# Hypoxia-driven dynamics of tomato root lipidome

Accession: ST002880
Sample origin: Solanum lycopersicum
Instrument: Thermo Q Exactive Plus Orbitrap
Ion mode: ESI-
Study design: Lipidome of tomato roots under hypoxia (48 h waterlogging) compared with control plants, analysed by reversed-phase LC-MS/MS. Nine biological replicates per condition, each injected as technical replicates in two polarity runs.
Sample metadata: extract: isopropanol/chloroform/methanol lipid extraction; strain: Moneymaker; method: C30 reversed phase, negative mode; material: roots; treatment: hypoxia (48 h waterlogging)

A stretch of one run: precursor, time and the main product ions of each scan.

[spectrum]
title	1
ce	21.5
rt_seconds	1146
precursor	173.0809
m/z | intensité
59.0124 | 9
99.9240 | 12
111.0803 | 53
115.9189 | 8
116.9270 | 16
129.0900 | 7
129.8774 | 16
173.0807 | 100

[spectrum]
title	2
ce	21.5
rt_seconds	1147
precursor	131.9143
m/z | intensité
70.9512 | 5
70.9554 | 5
99.9242 | 10
100.9320 | 6
115.9192 | 100

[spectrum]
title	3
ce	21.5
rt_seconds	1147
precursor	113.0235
m/z | intensité
68.9942 | 100

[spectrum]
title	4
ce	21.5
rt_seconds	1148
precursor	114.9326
m/z | intensité
53.0320 | 4
68.9941 | 47
97.9297 | 12
99.9243 | 64
114.9326 | 100

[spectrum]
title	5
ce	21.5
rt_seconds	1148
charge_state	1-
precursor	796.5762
m/z | intensité
100.9319 | 19
115.9192 | 49
158.9743 | 100
277.2172 | 13
339.3252 | 4
796.5810 | 7

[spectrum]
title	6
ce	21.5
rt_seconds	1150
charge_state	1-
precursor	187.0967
m/z | intensité
55.8902 | 3
113.9244 | 3
125.0960 | 46
142.8969 | 14
143.8974 | 20
158.8917 | 20
159.8924 | 32
174.9862 | 3
187.0967 | 100

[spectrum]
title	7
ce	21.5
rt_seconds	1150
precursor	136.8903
m/z | intensité
71.0110 | 20
93.0330 | 11
93.0443 | 8
136.8903 | 100

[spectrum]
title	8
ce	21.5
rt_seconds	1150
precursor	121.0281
m/z | intensité
53.0155 | 3
80.9436 | 2
94.0283 | 5
121.0280 | 100

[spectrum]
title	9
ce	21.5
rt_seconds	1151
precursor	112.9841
m/z | intensité
68.9942 | 100
112.9841 | 10

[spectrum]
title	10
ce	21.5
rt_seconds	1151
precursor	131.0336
m/z | intensité
87.0435 | 39
99.9241 | 47
113.9249 | 100
131.0327 | 21

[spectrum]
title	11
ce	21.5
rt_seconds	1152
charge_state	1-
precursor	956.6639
m/z | intensité
68.9940 | 12
112.9841 | 100

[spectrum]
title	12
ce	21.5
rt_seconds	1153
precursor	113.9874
m/z | intensité
68.9942 | 100
69.9975 | 86
70.9531 | 8
70.9572 | 5
97.9299 | 12
113.9873 | 16

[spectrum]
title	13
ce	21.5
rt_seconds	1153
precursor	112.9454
m/z | intensité
68.9942 | 100

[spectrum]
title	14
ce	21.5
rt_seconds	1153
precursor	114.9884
m/z | intensité
68.9941 | 37
97.9298 | 13
99.9243 | 100
114.9883 | 6

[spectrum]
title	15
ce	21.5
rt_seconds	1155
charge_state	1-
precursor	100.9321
m/z | intensité
99.9242 | 34
100.9244 | 42
100.9321 | 100
101.0230 | 1

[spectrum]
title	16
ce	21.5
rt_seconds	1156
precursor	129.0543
m/z | intensité
54.0813 | 49
55.9462 | 51
73.9324 | 62
85.0283 | 100
99.9247 | 92
129.0547 | 69

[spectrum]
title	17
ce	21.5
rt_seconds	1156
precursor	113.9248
m/z | intensité
68.9942 | 100
69.9975 | 93
97.9297 | 13
113.9248 | 100

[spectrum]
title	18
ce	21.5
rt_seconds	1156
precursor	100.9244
m/z | intensité
69.9491 | 2
100.9245 | 100

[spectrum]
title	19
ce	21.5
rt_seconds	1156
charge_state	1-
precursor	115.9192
m/z | intensité
70.3054 | 3
99.9242 | 10
115.9193 | 100

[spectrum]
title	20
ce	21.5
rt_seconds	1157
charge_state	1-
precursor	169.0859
m/z | intensité
71.0487 | 5
125.0597 | 7
125.0958 | 100
169.0861 | 43

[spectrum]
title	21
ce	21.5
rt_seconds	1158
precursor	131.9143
m/z | intensité
99.9242 | 13
100.9321 | 5
115.9193 | 100

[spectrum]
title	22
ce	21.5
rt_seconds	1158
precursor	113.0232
m/z | intensité
68.9942 | 100

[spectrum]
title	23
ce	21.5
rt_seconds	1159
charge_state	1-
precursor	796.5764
m/z | intensité
100.9321 | 16
115.9193 | 42
158.9743 | 100

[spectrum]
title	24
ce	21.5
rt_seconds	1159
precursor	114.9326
m/z | intensité
60.9608 | 2
68.9942 | 33
97.9297 | 9
99.9242 | 60
114.9326 | 100

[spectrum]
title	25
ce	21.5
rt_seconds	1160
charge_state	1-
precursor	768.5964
m/z | intensité
68.9942 | 11
112.9842 | 100

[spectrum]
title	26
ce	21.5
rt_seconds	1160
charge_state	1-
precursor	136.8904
m/z | intensité
53.0433 | 2
93.0331 | 11
93.0442 | 6
136.8905 | 100

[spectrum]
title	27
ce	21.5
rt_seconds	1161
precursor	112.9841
m/z | intensité
68.9942 | 100
112.9841 | 10

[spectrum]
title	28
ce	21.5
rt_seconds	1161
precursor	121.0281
m/z | intensité
70.6236 | 12
70.6278 | 13
87.6688 | 4
94.0281 | 3
121.0280 | 100

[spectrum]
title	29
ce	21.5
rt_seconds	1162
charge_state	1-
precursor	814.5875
m/z | intensité
100.9323 | 18
115.9194 | 33
158.9744 | 100

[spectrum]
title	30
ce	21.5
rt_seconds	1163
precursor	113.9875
m/z | intensité
68.9942 | 100
69.9976 | 84
70.9549 | 14
97.9300 | 12
113.9876 | 23

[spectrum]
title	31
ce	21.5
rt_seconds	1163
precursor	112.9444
m/z | intensité
68.9942 | 100

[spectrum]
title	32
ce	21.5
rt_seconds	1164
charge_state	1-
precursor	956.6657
m/z | intensité
68.9942 | 11
71.0099 | 4
112.9841 | 100

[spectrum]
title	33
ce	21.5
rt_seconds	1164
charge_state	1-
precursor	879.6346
m/z | intensité
65.7129 | 15
67.7746 | 18
70.9176 | 100
106.3998 | 16
116.1931 | 17
177.6401 | 15
788.5886 | 19
843.6747 | 52

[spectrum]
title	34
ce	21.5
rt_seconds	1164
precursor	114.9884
m/z | intensité
68.9942 | 37
97.9298 | 11
99.9242 | 100
114.9884 | 4

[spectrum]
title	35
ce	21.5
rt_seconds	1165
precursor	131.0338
m/z | intensité
82.0640 | 10
85.0563 | 9
85.0644 | 12
87.0437 | 44
99.9242 | 46
113.9246 | 100
127.0315 | 9
131.0337 | 16

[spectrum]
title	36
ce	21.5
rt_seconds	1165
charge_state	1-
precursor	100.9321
m/z | intensité
59.9917 | 1
83.9293 | 1
100.9321 | 100

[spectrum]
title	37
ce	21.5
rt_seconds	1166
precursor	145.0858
m/z | intensité
100.9321 | 51
101.9324 | 7
115.9193 | 100
116.9194 | 10

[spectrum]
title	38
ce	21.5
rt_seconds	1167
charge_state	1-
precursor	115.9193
m/z | intensité
70.9352 | 2
99.9243 | 10
115.9193 | 100

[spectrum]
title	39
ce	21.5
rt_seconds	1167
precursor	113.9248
m/z | intensité
68.9942 | 100
69.9976 | 90
97.9297 | 10
113.9248 | 95

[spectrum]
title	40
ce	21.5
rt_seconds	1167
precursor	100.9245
m/z | intensité
85.0227 | 2
96.9929 | 2
100.9245 | 100

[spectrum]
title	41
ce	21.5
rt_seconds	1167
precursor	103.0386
m/z | intensité
57.0331 | 100
59.0485 | 28
100.9249 | 17
103.0386 | 38

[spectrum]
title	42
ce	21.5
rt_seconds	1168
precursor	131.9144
m/z | intensité
70.9136 | 11
99.9242 | 13
100.9321 | 6
115.9193 | 100

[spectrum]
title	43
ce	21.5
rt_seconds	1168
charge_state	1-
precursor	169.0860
m/z | intensité
66.0893 | 5
125.0958 | 100
153.9375 | 5
169.0860 | 35

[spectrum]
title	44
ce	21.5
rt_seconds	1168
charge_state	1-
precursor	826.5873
m/z | intensité
100.9321 | 16
115.9193 | 36
158.9744 | 100

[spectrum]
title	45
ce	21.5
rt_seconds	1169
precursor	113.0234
m/z | intensité
68.9942 | 100

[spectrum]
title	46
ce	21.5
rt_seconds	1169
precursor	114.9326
m/z | intensité
68.9942 | 36
97.9297 | 11
99.9242 | 68
114.9327 | 100

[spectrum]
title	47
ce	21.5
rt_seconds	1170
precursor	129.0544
m/z | intensité
80.9277 | 38
84.0717 | 39
85.0278 | 100
99.9165 | 42
99.9241 | 80
102.1389 | 42
105.0564 | 39

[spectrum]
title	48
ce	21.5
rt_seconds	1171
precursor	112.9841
m/z | intensité
68.9942 | 100
112.9841 | 10

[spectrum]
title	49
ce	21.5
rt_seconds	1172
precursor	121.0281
m/z | intensité
78.8775 | 3
94.9417 | 3
107.1000 | 3
121.0281 | 100

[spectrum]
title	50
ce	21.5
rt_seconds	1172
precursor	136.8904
m/z | intensité
93.0330 | 14
93.0441 | 10
104.0900 | 4
136.8905 | 100

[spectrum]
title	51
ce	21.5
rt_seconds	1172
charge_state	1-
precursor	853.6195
m/z | intensité
64.0575 | 80
116.9341 | 76
246.9339 | 85
277.7552 | 90
341.7252 | 91
462.8365 | 80
719.8246 | 100

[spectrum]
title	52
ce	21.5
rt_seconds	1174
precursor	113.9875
m/z | intensité
68.9942 | 100
69.9975 | 75
97.9296 | 13
113.9875 | 17

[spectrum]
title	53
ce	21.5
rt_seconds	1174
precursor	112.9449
m/z | intensité
68.9942 | 100

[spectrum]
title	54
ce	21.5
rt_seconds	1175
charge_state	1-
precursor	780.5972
m/z | intensité
68.9941 | 11
112.9841 | 100

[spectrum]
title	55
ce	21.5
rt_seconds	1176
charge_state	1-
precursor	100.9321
m/z | intensité
97.0412 | 1
98.9131 | 1
100.9321 | 100

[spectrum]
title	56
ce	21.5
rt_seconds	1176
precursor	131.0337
m/z | intensité
85.0644 | 22
87.0435 | 42
99.9244 | 43
113.9247 | 100
116.9162 | 10
129.1259 | 11

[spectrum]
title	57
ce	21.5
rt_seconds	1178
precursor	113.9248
m/z | intensité
68.9942 | 100
69.9975 | 85
97.9299 | 8
113.9248 | 69

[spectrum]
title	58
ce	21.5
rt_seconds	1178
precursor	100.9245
m/z | intensité
53.0419 | 2
100.9245 | 100

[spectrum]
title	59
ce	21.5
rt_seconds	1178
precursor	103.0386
m/z | intensité
57.0330 | 100
59.0486 | 19
100.9239 | 9
103.0387 | 25

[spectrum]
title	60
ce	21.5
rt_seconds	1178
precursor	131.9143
m/z | intensité
99.9242 | 10
100.9317 | 5
115.9193 | 100

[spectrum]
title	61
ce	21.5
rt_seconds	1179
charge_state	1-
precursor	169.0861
m/z | intensité
71.0485 | 7
119.9318 | 6
125.0958 | 100
169.0855 | 35

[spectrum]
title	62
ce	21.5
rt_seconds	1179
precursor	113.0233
m/z | intensité
68.9942 | 100

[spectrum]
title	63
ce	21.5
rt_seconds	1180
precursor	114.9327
m/z | intensité
68.9942 | 61
71.0488 | 5
97.9299 | 9
99.9242 | 53
114.9327 | 100

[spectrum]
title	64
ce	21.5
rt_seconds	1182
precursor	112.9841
m/z | intensité
68.9942 | 100
112.9841 | 10

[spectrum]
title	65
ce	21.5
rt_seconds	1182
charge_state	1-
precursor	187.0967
m/z | intensité
52.0139 | 3
99.9243 | 6
125.0957 | 51
136.8723 | 4
142.0965 | 3
142.8968 | 7
143.8976 | 13
158.8918 | 27
159.8923 | 28
187.0967 | 100

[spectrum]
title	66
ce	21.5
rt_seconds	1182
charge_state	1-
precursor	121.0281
m/z | intensité
55.7944 | 3
57.1677 | 3
66.4079 | 3
70.5482 | 8
70.5524 | 12
95.6757 | 3
107.3173 | 3
113.3520 | 3
121.0280 | 100

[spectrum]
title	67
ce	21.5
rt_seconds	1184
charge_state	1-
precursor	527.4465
m/z | intensité
75.9821 | 2
76.0261 | 3
93.0462 | 2
110.0435 | 2
199.8924 | 2
416.1192 | 2
466.3575 | 2
468.3519 | 2
527.4468 | 100

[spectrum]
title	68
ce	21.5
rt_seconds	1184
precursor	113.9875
m/z | intensité
68.9942 | 100
69.9976 | 92
97.9296 | 6
113.9875 | 23

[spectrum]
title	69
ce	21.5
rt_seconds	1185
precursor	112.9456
m/z | intensité
68.9942 | 100

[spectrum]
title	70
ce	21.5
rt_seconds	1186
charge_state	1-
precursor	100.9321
m/z | intensité
69.0707 | 1
69.8818 | 1
100.9321 | 100

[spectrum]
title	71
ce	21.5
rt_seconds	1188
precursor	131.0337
m/z | intensité
85.0641 | 18
87.0435 | 43
99.9242 | 35
113.9247 | 100
131.0336 | 29

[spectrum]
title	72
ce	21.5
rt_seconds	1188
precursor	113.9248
m/z | intensité
68.9942 | 100
69.9975 | 83
113.9248 | 60

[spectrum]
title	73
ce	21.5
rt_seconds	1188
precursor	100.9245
m/z | intensité
99.9243 | 36
100.9245 | 39
100.9321 | 100
100.9655 | 1

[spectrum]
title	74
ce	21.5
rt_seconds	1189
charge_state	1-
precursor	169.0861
m/z | intensité
50.7807 | 6
70.6358 | 43
107.6364 | 6
125.0958 | 100
132.6975 | 5
141.7315 | 6
169.0857 | 37

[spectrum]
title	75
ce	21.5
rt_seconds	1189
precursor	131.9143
m/z | intensité
71.0437 | 11
99.9242 | 8
100.9321 | 6
115.9193 | 100

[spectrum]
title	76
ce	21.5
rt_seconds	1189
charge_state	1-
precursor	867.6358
m/z | intensité
180.2299 | 77
207.2543 | 84
674.1060 | 100
807.1389 | 96

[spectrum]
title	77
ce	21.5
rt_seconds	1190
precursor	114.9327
m/z | intensité
68.9942 | 45
70.9520 | 16
70.9560 | 6
97.9297 | 10
99.9242 | 57
111.0597 | 3
114.9327 | 100

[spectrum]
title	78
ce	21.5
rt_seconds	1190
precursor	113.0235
m/z | intensité
68.9942 | 100

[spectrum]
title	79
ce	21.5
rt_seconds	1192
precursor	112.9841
m/z | intensité
68.9942 | 100
112.9842 | 10

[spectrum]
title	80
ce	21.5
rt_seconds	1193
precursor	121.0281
m/z | intensité
60.3151 | 3
70.5495 | 16
70.5537 | 4
80.4479 | 3
85.8550 | 2
95.3379 | 2
118.3523 | 2
121.0281 | 100

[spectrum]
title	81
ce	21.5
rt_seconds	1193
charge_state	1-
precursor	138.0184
m/z | intensité
71.0445 | 27
108.0201 | 9
138.0183 | 100

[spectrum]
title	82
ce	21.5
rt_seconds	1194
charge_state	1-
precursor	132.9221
m/z | intensité
100.9320 | 6
115.9193 | 100
116.9193 | 4
132.9221 | 21

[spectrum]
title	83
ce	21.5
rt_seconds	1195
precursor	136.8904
m/z | intensité
71.0778 | 15
93.0331 | 13
93.0443 | 8
100.0967 | 4
131.1113 | 4
136.8905 | 100

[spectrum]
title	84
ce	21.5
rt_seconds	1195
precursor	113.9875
m/z | intensité
68.9942 | 100
69.9975 | 91
97.9298 | 13
113.9874 | 17

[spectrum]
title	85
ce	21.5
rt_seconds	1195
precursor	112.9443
m/z | intensité
68.9942 | 100

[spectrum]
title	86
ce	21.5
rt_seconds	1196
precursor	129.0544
m/z | intensité
56.0509 | 49
79.8890 | 51
85.0282 | 100
101.0228 | 46

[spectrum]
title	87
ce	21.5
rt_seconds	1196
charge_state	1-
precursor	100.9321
m/z | intensité
94.9304 | 1
100.9321 | 100

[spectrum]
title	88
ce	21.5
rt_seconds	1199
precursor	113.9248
m/z | intensité
68.9942 | 100
69.9975 | 81
97.9299 | 11
113.9249 | 98

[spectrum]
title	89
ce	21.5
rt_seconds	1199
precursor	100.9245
m/z | intensité
59.9982 | 2
70.1028 | 18
76.0291 | 2
100.9245 | 100

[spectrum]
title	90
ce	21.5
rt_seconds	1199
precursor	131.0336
m/z | intensité
85.0643 | 17
87.0435 | 40
99.9243 | 41
113.9249 | 100
131.0334 | 22

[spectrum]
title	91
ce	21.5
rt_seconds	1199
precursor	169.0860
m/z | intensité
71.0486 | 9
125.0600 | 5
125.0958 | 100
169.0858 | 32
